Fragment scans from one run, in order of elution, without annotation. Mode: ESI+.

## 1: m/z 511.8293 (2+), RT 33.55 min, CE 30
m/z	Relative intensity
87.045	114
89.060	999
91.596	263
102.068	149
133.086	932
174.721	92
177.112	192
241.556	110
260.966	90
289.077	91
349.950	91
448.229	101
594.842	99
616.164	106

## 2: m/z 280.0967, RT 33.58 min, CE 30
m/z	Relative intensity
57.071	75
90.977	78
118.943	58
135.946	185
136.953	45
149.024	999
150.027	159
153.956	128
160.990	87
179.001	80
191.071	55
196.004	45
209.081	71
221.047	59

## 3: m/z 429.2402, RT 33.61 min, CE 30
m/z	Relative intensity
52.093	208
68.646	225
77.738	224
91.592	999
114.997	254
125.217	288
145.656	242
148.776	258
204.130	288

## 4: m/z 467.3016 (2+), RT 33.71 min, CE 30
m/z	Relative intensity
73.029	104
80.055	101
87.045	140
89.061	999
91.592	163
102.068	121
124.081	61
131.071	53
133.086	914
149.118	106
155.098	65
177.113	295
199.125	54
221.139	72

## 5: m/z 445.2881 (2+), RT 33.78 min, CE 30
m/z	Relative intensity
80.055	119
87.045	115
89.061	999
91.592	187
102.068	86
124.081	106
133.086	841
139.112	87
149.118	92
155.100	89
177.113	257
203.128	478
204.132	139
359.029	120

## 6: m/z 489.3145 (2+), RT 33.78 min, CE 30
m/z	Relative intensity
73.029	126
80.056	70
87.045	180
89.061	999
90.063	58
91.591	92
102.068	106
124.081	121
133.086	786
149.118	109
155.099	88
177.112	288
221.139	110
327.256	83

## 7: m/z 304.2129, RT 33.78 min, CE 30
m/z	Relative intensity
69.071	310
111.117	999
112.121	79
199.170	62

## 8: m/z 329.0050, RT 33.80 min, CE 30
m/z	Relative intensity
98.985	999
159.042	127
174.993	104
176.990	38
184.969	111
227.017	40

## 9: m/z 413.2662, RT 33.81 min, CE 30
m/z	Relative intensity
53.079	164
80.054	244
91.961	186
226.967	370
245.204	225
251.004	577
269.014	999
301.140	234
311.062	414
413.266	356

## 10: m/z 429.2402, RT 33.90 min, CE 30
m/z	Relative intensity
51.778	115
52.873	123
63.531	140
68.533	141
68.962	142
83.842	157
91.594	999
146.862	143
198.410	150
327.078	214

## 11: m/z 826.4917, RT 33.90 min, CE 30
m/z	Relative intensity
78.985	155
125.972	190
412.855	188
457.200	242
473.198	817
475.215	999
515.245	384
517.259	234
638.304	179

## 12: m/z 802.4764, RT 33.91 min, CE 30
m/z	Relative intensity
65.964	106
70.998	115
183.954	165
201.966	227
238.056	142
370.667	128
485.245	143
520.219	156
522.236	180
677.820	152
786.608	169
802.473	999

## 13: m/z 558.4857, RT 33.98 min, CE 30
m/z	Relative intensity
53.547	101
54.639	121
62.448	112
68.159	120
71.940	124
78.341	129
91.593	916
102.492	149
174.247	147
558.482	999

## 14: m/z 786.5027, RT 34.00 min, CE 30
m/z	Relative intensity
86.097	59
124.938	49
167.980	201
184.074	999
185.077	142
185.990	81
325.209	47
437.017	46
439.223	120
441.239	79
443.446	44
504.248	84
506.262	90
786.498	404

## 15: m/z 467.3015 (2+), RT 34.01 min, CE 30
m/z	Relative intensity
73.029	87
80.055	123
87.045	147
89.061	999
91.591	134
102.068	96
107.071	77
124.081	87
133.086	687
149.118	72
155.099	106
177.113	348
221.139	56
283.178	50

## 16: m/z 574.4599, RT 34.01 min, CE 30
m/z	Relative intensity
174.033	442
374.817	408
408.791	763
426.798	999
468.845	423

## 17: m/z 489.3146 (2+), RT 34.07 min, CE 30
m/z	Relative intensity
73.029	105
73.066	59
80.055	81
87.045	145
89.061	999
91.594	133
102.068	96
107.071	61
124.081	71
133.086	731
146.094	52
149.118	120
177.113	233
221.140	98

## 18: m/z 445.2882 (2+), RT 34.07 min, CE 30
m/z	Relative intensity
80.056	121
87.045	117
89.061	999
91.592	434
102.068	101
124.081	86
133.086	789
134.089	76
139.112	96
149.118	96
177.113	302
203.128	454
204.132	97
359.031	104

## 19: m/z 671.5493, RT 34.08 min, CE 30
m/z	Relative intensity
67.055	48
105.947	44
234.222	999
235.225	109
280.832	46
424.008	50
528.517	182
529.515	71
564.838	49

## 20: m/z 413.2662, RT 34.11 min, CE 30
m/z	Relative intensity
129.910	218
173.790	255
226.968	274
251.004	797
269.013	999
311.062	506
413.267	359

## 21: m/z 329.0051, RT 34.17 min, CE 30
m/z	Relative intensity
98.985	999
159.042	90
174.993	94
176.990	44
184.969	97
227.017	45

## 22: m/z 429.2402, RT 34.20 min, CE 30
m/z	Relative intensity
50.504	402
50.673	405
57.071	560
58.109	550
75.695	430
79.374	476
91.594	999
93.852	558
136.431	591
149.167	495
322.012	490
349.545	564

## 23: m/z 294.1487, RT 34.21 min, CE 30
m/z	Relative intensity
90.948	341
96.922	642
127.072	198
130.979	999
132.995	225
139.073	406
148.990	861
149.024	190
151.006	208
151.073	151
163.978	216
165.992	316
169.084	166
191.037	369

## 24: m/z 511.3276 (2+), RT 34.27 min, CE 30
m/z	Relative intensity
73.029	80
87.045	160
89.061	999
91.595	211
98.649	76
102.068	102
130.536	71
133.086	681
149.117	98
177.112	255
375.118	76
507.940	82
697.539	98
722.705	75

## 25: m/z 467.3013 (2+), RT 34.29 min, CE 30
m/z	Relative intensity
73.029	90
80.055	76
87.045	129
89.061	999
91.595	54
102.068	87
107.071	49
124.081	96
131.071	57
133.086	762
149.118	111
155.099	58
177.113	285
618.022	54

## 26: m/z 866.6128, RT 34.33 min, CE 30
m/z	Relative intensity
67.068	72
71.086	999
85.102	732
94.894	78
106.947	87
151.110	84
189.786	84
367.232	100
572.224	115
589.556	460
590.558	189
762.430	95

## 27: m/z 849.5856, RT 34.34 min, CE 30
m/z	Relative intensity
71.086	999
85.102	758
146.982	145
153.146	102
368.169	102
596.661	122

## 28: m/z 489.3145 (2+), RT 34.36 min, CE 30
m/z	Relative intensity
73.029	110
80.055	112
87.045	197
89.061	999
91.593	94
102.068	153
107.071	56
124.081	96
133.086	722
146.095	78
149.118	93
155.099	105
177.112	241
327.254	97

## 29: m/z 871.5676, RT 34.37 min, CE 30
m/z	Relative intensity
71.086	321
85.102	134
91.109	125
117.133	135
122.038	134
240.779	132
283.019	999
351.895	132
437.934	142
631.878	161
724.383	158

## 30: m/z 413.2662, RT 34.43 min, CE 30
m/z	Relative intensity
142.100	205
226.968	272
251.004	970
269.013	999
311.062	626
331.798	214
413.266	506

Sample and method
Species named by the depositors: Reticulitermes speratus
MS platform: Q Exactive
Sample: sex: female; organism: Reticulitermes speratus; isolate: SQMC_MT552; tissue: Secondary queen midgut content
